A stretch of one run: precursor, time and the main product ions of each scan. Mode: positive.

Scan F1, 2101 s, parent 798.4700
[760.794, 1000] / [738.293, 645] / [739.436, 568] / [780.499, 518] / [762.871, 420] /
[761.943, 320] / [523.352, 242] / [779.409, 237] / [551.541, 184] / [542.415, 163] /
[677.451, 125] / [538.536, 119] / [783.793, 113] / [496.414, 112]

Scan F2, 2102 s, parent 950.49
[933.374, 1000] / [932.727, 213] / [343.132, 112] / [931.105, 67] / [723.391, 59] /
[485.183, 50] / [353.237, 43] / [913.300, 41]

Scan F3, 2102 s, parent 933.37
[299.262, 1000] / [723.184, 823] / [889.267, 715] / [343.272, 536] / [651.292, 375] /
[845.298, 346] / [309.326, 283] / [914.569, 269] / [921.204, 268] / [573.125, 240] /
[397.282, 218] / [264.882, 213] / [441.264, 205] / [485.221, 204]

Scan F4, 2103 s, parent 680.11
[663.383, 1000] / [516.291, 695] / [661.308, 606] / [662.453, 355] / [623.255, 318] /
[515.272, 214] / [621.405, 165] / [517.290, 136] / [624.401, 111] / [619.143, 87] /
[647.255, 83] / [643.061, 66] / [497.376, 61] / [643.872, 60]

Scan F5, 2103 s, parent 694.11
[353.313, 1000] / [515.025, 434] / [676.685, 256] / [497.363, 235] / [663.436, 224] /
[261.207, 164] / [335.231, 163] / [659.473, 156] / [675.575, 148] / [514.157, 139] /
[658.698, 87] / [532.276, 84] / [674.664, 64] / [243.222, 64]

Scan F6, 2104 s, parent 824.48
[551.355, 1000] / [806.522, 617] / [805.503, 549] / [549.462, 318] / [765.401, 279] /
[804.606, 255] / [764.549, 217] / [523.487, 198] / [763.481, 161] / [807.371, 135] /
[579.463, 99] / [641.422, 89] / [537.548, 88] / [552.487, 83]

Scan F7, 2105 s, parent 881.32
[599.493, 1000] / [837.294, 468] / [705.137, 370] / [335.169, 316] / [862.653, 276] /
[793.142, 264] / [299.163, 255] / [291.127, 247] / [601.415, 245] / [397.075, 244] /
[309.032, 221] / [661.376, 214] / [687.203, 211] / [305.223, 205]

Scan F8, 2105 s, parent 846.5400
[827.457, 1000] / [787.392, 811] / [828.461, 810] / [786.425, 722] / [829.221, 521] /
[575.506, 491] / [573.547, 455] / [810.331, 312] / [547.503, 293] / [788.470, 284] /
[549.636, 282] / [542.377, 271] / [706.066, 245] / [707.210, 244]

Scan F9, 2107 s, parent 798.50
[760.806, 1000] / [780.432, 617] / [738.315, 583] / [739.418, 447] / [762.834, 443] /
[761.802, 306] / [779.501, 199] / [523.494, 181] / [542.280, 170] / [615.580, 152] /
[496.377, 129] / [736.846, 116] / [524.445, 116] / [677.463, 107]

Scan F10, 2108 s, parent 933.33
[895.667, 1000] / [723.134, 829] / [868.556, 751] / [793.306, 750] / [441.177, 730] /
[308.940, 655] / [265.092, 617] / [845.379, 606] / [889.347, 582] / [908.369, 575] /
[653.487, 500] / [342.998, 475] / [806.271, 474] / [651.394, 445]

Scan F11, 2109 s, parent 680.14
[663.330, 1000] / [661.314, 340] / [662.457, 263] / [516.431, 249] / [623.317, 170] /
[621.390, 115] / [515.654, 101] / [647.090, 85] / [619.278, 64] / [660.622, 55] /
[517.408, 53] / [605.271, 53] / [497.292, 52] / [622.344, 43]

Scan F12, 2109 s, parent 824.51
[551.481, 1000] / [805.378, 658] / [806.482, 607] / [549.490, 289] / [523.479, 280] /
[765.394, 243] / [550.446, 190] / [804.353, 176] / [763.143, 168] / [764.278, 158] /
[537.352, 146] / [542.365, 101] / [552.469, 96] / [641.671, 95]

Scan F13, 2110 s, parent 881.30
[599.424, 1000] / [837.390, 767] / [291.232, 705] / [705.085, 640] / [397.237, 492] /
[309.108, 476] / [343.210, 365] / [601.592, 332] / [317.235, 319] / [335.128, 291] /
[617.240, 286] / [557.286, 282] / [597.479, 279] / [755.420, 267]

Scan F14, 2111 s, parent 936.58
[919.303, 1000] / [920.362, 277] / [902.352, 107] / [329.081, 83] / [723.328, 66] /
[749.121, 65] / [843.355, 58] / [353.221, 53] / [397.171, 48] / [309.178, 46] /
[903.326, 42] / [875.133, 41]

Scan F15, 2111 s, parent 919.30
[875.440, 1000] / [309.111, 533] / [441.072, 473] / [723.381, 458] / [831.460, 430] /
[285.244, 427] / [485.109, 419] / [739.787, 373] / [573.362, 360] / [635.556, 341] /
[655.333, 325] / [397.088, 314] / [353.086, 293] / [813.084, 285]

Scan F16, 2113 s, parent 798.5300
[760.762, 1000] / [738.453, 593] / [762.917, 553] / [780.469, 432] / [761.754, 308] /
[739.343, 216] / [523.561, 199] / [779.569, 190] / [614.592, 122] / [542.270, 106] /
[495.960, 95] / [537.510, 91] / [524.618, 90] / [677.385, 80]

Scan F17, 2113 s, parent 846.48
[785.432, 1000] / [827.453, 921] / [786.415, 714] / [826.366, 667] / [828.522, 645] /
[829.544, 521] / [787.364, 516] / [575.483, 319] / [706.853, 280] / [542.231, 271] /
[601.383, 260] / [663.394, 256] / [812.072, 247] / [547.473, 220]

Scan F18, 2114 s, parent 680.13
[663.341, 1000] / [661.339, 619] / [621.362, 261] / [662.507, 243] / [516.293, 212] /
[623.263, 205] / [647.355, 140] / [515.293, 94] / [622.293, 78] / [619.197, 71] /
[624.327, 70] / [620.256, 67] / [567.248, 59] / [517.295, 57]

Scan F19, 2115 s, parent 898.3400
[881.281, 1000] / [704.079, 106] / [599.431, 103] / [291.168, 90] / [838.425, 72] /
[705.282, 67] / [879.627, 64] / [601.485, 55] / [837.396, 54] / [882.504, 43] /
[335.208, 42] / [878.872, 40]

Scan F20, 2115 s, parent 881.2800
[599.471, 1000] / [291.209, 344] / [597.526, 334] / [397.202, 234] / [334.909, 229] /
[755.300, 220] / [353.029, 210] / [837.307, 197] / [793.433, 195] / [661.280, 183] /
[601.544, 180] / [573.479, 165] / [543.457, 163] / [863.729, 127]

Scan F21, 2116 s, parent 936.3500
[919.355, 1000] / [902.378, 170] / [918.594, 158] / [748.929, 107] / [843.359, 105] /
[920.324, 84] / [329.075, 79] / [723.331, 79] / [903.476, 74] / [904.413, 62] /
[750.071, 57] / [353.103, 53] / [917.182, 52] / [844.409, 46]

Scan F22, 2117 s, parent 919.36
[328.884, 1000] / [875.600, 775] / [723.318, 686] / [831.447, 591] / [264.901, 471] /
[899.520, 468] / [895.927, 457] / [355.247, 423] / [661.350, 398] / [529.091, 397] /
[743.390, 392] / [879.053, 378] / [780.226, 364] / [563.304, 362]

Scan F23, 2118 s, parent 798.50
[760.782, 1000] / [780.439, 934] / [762.808, 574] / [738.601, 459] / [761.899, 391] /
[739.459, 373] / [523.456, 343] / [779.388, 328] / [542.273, 220] / [524.478, 211] /
[781.384, 172] / [551.578, 167] / [537.488, 165] / [657.966, 145]

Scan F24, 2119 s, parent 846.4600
[785.430, 1000] / [828.484, 887] / [827.438, 710] / [829.741, 692] / [786.431, 620] /
[787.419, 542] / [575.445, 408] / [542.343, 405] / [573.493, 361] / [547.157, 315] /
[826.565, 267] / [811.927, 265] / [788.235, 254] / [809.884, 247]

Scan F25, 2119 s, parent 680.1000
[663.378, 1000] / [661.409, 449] / [662.584, 343] / [516.275, 291] / [647.144, 283] /
[619.342, 227] / [623.305, 226] / [621.268, 166] / [624.326, 116] / [660.595, 100] /
[622.648, 78] / [620.334, 75] / [635.419, 70] / [606.398, 70]

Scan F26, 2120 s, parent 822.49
[804.396, 1000] / [549.466, 579] / [803.406, 513] / [551.447, 350] / [805.414, 341] /
[762.333, 316] / [523.473, 283] / [763.544, 220] / [577.390, 189] / [681.950, 179] /
[761.278, 168] / [550.495, 151] / [802.588, 137] / [521.369, 125]

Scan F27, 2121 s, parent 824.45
[551.471, 1000] / [805.388, 748] / [806.408, 396] / [549.411, 249] / [804.349, 248] /
[523.419, 241] / [765.417, 235] / [763.371, 167] / [764.569, 150] / [552.519, 133] /
[807.434, 127] / [577.474, 117] / [550.387, 90] / [565.552, 86]

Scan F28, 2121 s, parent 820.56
[802.409, 1000] / [761.339, 390] / [801.343, 375] / [803.388, 357] / [699.394, 296] /
[760.352, 289] / [549.480, 238] / [762.370, 198] / [547.458, 167] / [521.401, 155] /
[637.439, 152] / [700.383, 104] / [680.429, 102] / [636.410, 95]

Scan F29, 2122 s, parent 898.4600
[881.394, 1000] / [882.458, 202] / [880.658, 175] / [704.146, 162] / [879.566, 134] /
[599.504, 124] / [838.392, 96] / [601.496, 90] / [291.232, 87] / [705.243, 81] /
[837.412, 68] / [839.474, 58] / [863.322, 57] / [335.113, 52]

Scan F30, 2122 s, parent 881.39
[599.568, 1000] / [704.860, 558] / [601.556, 481] / [291.232, 478] / [837.280, 416] /
[861.547, 382] / [309.057, 300] / [335.180, 223] / [863.910, 198] / [529.178, 192] /
[485.477, 186] / [793.191, 184] / [525.482, 170] / [573.046, 165]

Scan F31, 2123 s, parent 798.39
[760.765, 1000] / [780.455, 708] / [738.427, 549] / [737.348, 543] / [762.857, 419] /
[779.409, 270] / [739.435, 268] / [523.455, 258] / [551.503, 194] / [542.320, 183] /
[761.756, 174] / [524.443, 134] / [496.428, 131] / [614.578, 102]

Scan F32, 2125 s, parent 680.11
[663.387, 1000] / [661.342, 475] / [662.423, 305] / [619.159, 245] / [623.340, 234] /
[647.100, 206] / [620.461, 152] / [516.301, 138] / [622.485, 100] / [567.095, 100] /
[624.382, 82] / [621.362, 81] / [515.348, 66] / [660.421, 61]

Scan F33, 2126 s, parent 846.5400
[828.484, 1000] / [827.389, 874] / [786.424, 749] / [575.557, 588] / [785.327, 577] /
[542.341, 359] / [829.570, 343] / [573.460, 318] / [661.508, 312] / [547.469, 280] /
[826.254, 276] / [663.442, 252] / [549.309, 237] / [787.365, 209]

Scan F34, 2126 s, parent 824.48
[551.415, 1000] / [805.516, 516] / [806.403, 513] / [549.419, 346] / [523.421, 334] /
[804.731, 275] / [765.409, 222] / [550.422, 139] / [563.425, 117] / [577.494, 115] /
[764.481, 114] / [552.495, 108] / [565.515, 102] / [641.532, 100]

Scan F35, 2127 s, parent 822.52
[804.461, 1000] / [803.583, 739] / [549.432, 729] / [551.475, 353] / [762.339, 351] /
[523.528, 306] / [550.471, 245] / [763.468, 225] / [761.486, 200] / [805.337, 191] /
[802.641, 168] / [521.478, 155] / [547.451, 150] / [577.581, 150]

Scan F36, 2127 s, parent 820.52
[802.473, 1000] / [801.597, 686] / [761.330, 524] / [760.380, 311] / [803.421, 300] /
[699.252, 263] / [549.485, 248] / [762.320, 197] / [521.576, 148] / [547.333, 138] /
[575.535, 134] / [679.690, 128] / [637.653, 122] / [800.693, 110]

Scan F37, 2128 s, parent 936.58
[919.388, 1000] / [902.383, 397] / [920.347, 371] / [843.318, 213] / [903.449, 173] /
[748.921, 169] / [918.589, 165] / [844.393, 128] / [904.524, 123] / [723.166, 115] /
[845.433, 98] / [328.988, 85] / [917.491, 74] / [899.320, 68]

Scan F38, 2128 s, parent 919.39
[831.363, 1000] / [329.192, 495] / [397.105, 475] / [593.461, 467] / [790.629, 433] /
[353.190, 426] / [874.941, 393] / [780.970, 383] / [844.789, 372] / [810.419, 349] /
[578.057, 342] / [779.210, 318] / [564.658, 315] / [265.066, 303]

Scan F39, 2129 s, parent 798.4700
[760.816, 1000] / [780.434, 746] / [762.866, 497] / [738.483, 446] / [496.257, 263] /
[761.831, 234] / [523.552, 212] / [739.403, 204] / [779.307, 185] / [542.353, 172] /
[614.534, 120] / [551.692, 118] / [615.549, 108] / [658.689, 104]

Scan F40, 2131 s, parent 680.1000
[663.298, 1000] / [661.343, 296] / [662.301, 293] / [623.221, 168] / [619.124, 160] /
[516.260, 131] / [647.066, 129] / [660.693, 93] / [621.426, 91] / [620.073, 74] /
[567.378, 62] / [670.475, 52] / [515.353, 46] / [624.280, 46]

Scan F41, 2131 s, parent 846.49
[828.328, 1000] / [786.486, 856] / [827.200, 854] / [787.465, 710] / [829.423, 542] /
[785.510, 442] / [601.393, 410] / [542.377, 395] / [549.389, 328] / [544.376, 299] /
[573.438, 291] / [575.434, 291] / [788.556, 253] / [706.666, 224]

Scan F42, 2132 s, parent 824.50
[551.555, 1000] / [806.382, 514] / [805.566, 500] / [549.471, 368] / [804.634, 326] /
[765.417, 302] / [523.475, 232] / [764.542, 229] / [552.471, 184] / [550.618, 145] /
[763.460, 136] / [813.707, 124] / [537.433, 117] / [807.226, 91]

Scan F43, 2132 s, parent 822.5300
[804.450, 1000] / [803.375, 772] / [549.446, 605] / [805.250, 461] / [523.567, 393] /
[551.539, 388] / [762.314, 302] / [763.393, 273] / [577.555, 214] / [521.482, 158] /
[561.325, 145] / [550.434, 142] / [563.562, 140] / [548.658, 138]

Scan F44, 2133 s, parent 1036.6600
[1019.427, 1000] / [1018.826, 282] / [1020.334, 218] / [385.124, 72] / [975.583, 70] /
[341.180, 69] / [353.120, 53] / [767.237, 50] / [485.068, 49] / [397.118, 44]

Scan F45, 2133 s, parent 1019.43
[975.439, 1000] / [1000.149, 548] / [863.201, 294] / [986.471, 273] / [561.095, 251] /
[1002.579, 226] / [385.335, 173] / [623.254, 169] / [397.700, 164] / [503.041, 160] /
[981.789, 159] / [988.232, 159] / [972.827, 138] / [353.021, 135]

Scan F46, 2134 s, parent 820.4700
[802.443, 1000] / [761.350, 526] / [801.696, 520] / [549.452, 293] / [699.348, 249] /
[803.316, 205] / [800.914, 191] / [760.431, 190] / [547.379, 169] / [575.700, 143] /
[762.353, 142] / [637.584, 130] / [680.641, 115] / [636.525, 95]

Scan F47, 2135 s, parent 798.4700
[760.805, 1000] / [780.466, 852] / [738.354, 535] / [762.777, 470] / [739.500, 303] /
[779.290, 229] / [523.369, 200] / [761.744, 184] / [496.463, 176] / [524.495, 141] /
[542.304, 137] / [782.163, 131] / [658.514, 122] / [614.528, 103]

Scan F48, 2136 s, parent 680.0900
[663.340, 1000] / [661.168, 390] / [623.245, 295] / [662.346, 222] / [619.297, 128] /
[647.076, 115] / [516.282, 91] / [618.585, 80] / [620.325, 74] / [183.964, 64] /
[624.364, 60] / [621.333, 58] / [426.869, 51] / [567.350, 50]

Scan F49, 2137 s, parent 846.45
[828.550, 1000] / [827.467, 783] / [826.529, 677] / [785.389, 672] / [786.418, 583] /
[787.465, 440] / [542.353, 374] / [829.608, 363] / [549.477, 334] / [575.496, 282] /
[547.356, 275] / [573.482, 212] / [544.366, 203] / [661.400, 174]

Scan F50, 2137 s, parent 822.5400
[804.417, 1000] / [803.381, 787] / [549.482, 754] / [762.351, 390] / [763.258, 379] /
[551.466, 319] / [523.490, 299] / [805.378, 292] / [577.489, 202] / [761.347, 157] /
[550.569, 154] / [560.235, 133] / [563.474, 114] / [521.377, 108]

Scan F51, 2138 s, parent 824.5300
[551.484, 1000] / [806.518, 659] / [805.542, 644] / [523.331, 379] / [765.306, 283] /
[549.373, 212] / [552.564, 183] / [550.465, 175] / [764.422, 160] / [537.457, 147] /
[804.691, 139] / [641.487, 122] / [577.474, 113] / [766.506, 106]

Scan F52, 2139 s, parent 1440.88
[1414.561, 1000] / [1385.506, 939] / [1416.376, 774] / [1336.629, 433] / [1302.017, 387] /
[1420.744, 320] / [1423.047, 255] / [1397.377, 254] / [1405.526, 245] / [1161.490, 213] /
[1427.645, 213] / [1424.272, 204] / [1339.551, 202] / [1419.738, 197]

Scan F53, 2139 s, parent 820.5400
[802.409, 1000] / [761.383, 409] / [801.335, 396] / [803.173, 220] / [549.581, 217] /
[547.432, 181] / [637.513, 146] / [760.254, 136] / [699.206, 127] / [762.314, 123] /
[560.399, 91] / [563.538, 66] / [680.315, 62] / [523.386, 61]

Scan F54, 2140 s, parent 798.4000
[760.802, 1000] / [780.415, 777] / [737.517, 518] / [738.449, 453] / [762.793, 417] /
[779.471, 409] / [761.870, 404] / [523.502, 272] / [739.529, 226] / [496.362, 220] /
[524.492, 208] / [542.290, 190] / [551.510, 190] / [537.519, 174]

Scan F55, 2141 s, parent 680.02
[663.433, 1000] / [661.287, 510] / [623.336, 338] / [662.403, 311] / [619.358, 257] /
[647.100, 178] / [426.760, 141] / [660.272, 124] / [516.198, 106] / [624.245, 102] /
[184.070, 87] / [667.973, 79] / [620.287, 76] / [495.420, 71]

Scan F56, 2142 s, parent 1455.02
[1426.519, 1000] / [1429.875, 912] / [1428.320, 775] / [1322.012, 582] / [1369.341, 569] /
[1108.420, 475] / [1336.278, 424] / [1397.901, 415] / [1346.233, 388] / [1436.465, 388] /
[1435.453, 364] / [1431.411, 314] / [1142.104, 292] / [416.048, 285]

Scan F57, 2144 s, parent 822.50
[803.446, 1000] / [549.484, 902] / [804.485, 677] / [762.493, 483] / [761.364, 463] /
[802.473, 406] / [551.466, 382] / [805.343, 315] / [523.436, 312] / [550.508, 291] /
[763.446, 249] / [560.342, 198] / [577.391, 151] / [547.395, 139]

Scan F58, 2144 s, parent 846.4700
[827.536, 1000] / [785.417, 744] / [828.540, 693] / [786.413, 690] / [542.241, 634] /
[787.459, 630] / [826.480, 490] / [663.540, 394] / [575.554, 316] / [829.502, 281] /
[547.465, 272] / [544.341, 266] / [549.470, 265] / [706.967, 253]

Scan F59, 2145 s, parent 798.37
[760.798, 1000] / [780.433, 490] / [738.380, 383] / [523.485, 372] / [762.871, 359] /
[779.519, 271] / [737.464, 235] / [739.483, 223] / [761.977, 206] / [496.301, 174] /
[542.407, 155] / [537.518, 145] / [778.689, 136] / [789.132, 116]

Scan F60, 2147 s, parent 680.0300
[663.401, 1000] / [661.428, 485] / [662.400, 251] / [619.232, 210] / [660.744, 209] /
[623.474, 195] / [620.369, 96] / [516.045, 95] / [622.715, 69] / [635.948, 64] /
[666.791, 56] / [641.013, 56] / [426.854, 55] / [621.300, 52]

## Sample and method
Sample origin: Picocystis sp.
Instrument: LTQ XL
Preparation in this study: Total lipid extracts of phytoplankton cultures analysed by LC-MS on an LTQ XL in positive ion mode.
Sample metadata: strain: SENEW1; extract: total lipid extract; method: LTQ XL, positive mode
Data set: Eukaryotic marine phytoplankton cultures total lipid extracts positive mode
